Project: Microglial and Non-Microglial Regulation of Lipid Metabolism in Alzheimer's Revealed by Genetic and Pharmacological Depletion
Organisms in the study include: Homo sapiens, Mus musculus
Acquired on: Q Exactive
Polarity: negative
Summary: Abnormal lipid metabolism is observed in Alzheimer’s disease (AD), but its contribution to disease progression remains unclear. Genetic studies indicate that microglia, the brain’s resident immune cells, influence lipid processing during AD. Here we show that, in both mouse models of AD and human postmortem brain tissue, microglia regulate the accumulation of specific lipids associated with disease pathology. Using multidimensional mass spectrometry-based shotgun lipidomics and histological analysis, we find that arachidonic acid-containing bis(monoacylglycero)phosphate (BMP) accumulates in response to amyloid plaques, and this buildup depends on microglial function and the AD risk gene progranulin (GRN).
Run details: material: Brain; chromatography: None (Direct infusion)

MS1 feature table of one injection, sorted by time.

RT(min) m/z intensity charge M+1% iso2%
3.66 604.476 6.3e4 - - -
3.66 876.524 6.1e4 - - -
3.67 884.444 7.2e4 - - -
3.67 877.623 7.0e4 - - -
3.69 511.371 6.3e4 - - -
3.73 946.577 6.5e4 - - -
3.75 815.515 5.4e4 - - -
3.76 855.519 7.2e4 - - -
3.76 650.400 7.2e4 - - -
3.76 670.939 6.4e4 - - -
3.77 621.286 6.5e4 - - -
3.78 658.946 7.4e4 - - -
3.79 746.407 7.2e4 - - -
3.80 752.941 7.0e4 - - -
3.80 738.957 6.7e4 - - -
3.81 684.471 7.5e4 - - -
3.81 596.353 6.0e4 - - -
3.83 810.596 7.2e4 - - -
3.83 879.497 7.0e4 - - -
3.84 621.286 5.7e4 - - -
3.86 754.549 6.3e4 - - -
3.87 651.472 7.0e4 - - -
3.88 815.515 7.0e4 - - -
3.89 604.513 7.4e4 - - -
3.89 500.252 6.9e4 - - -
3.91 752.941 6.0e4 - - -
3.92 590.497 7.4e4 - - -
3.93 732.551 7.0e4 - - -
3.94 760.581 7.5e4 - - -
3.95 810.595 7.2e4 - - -
3.96 851.522 6.7e4 - - -
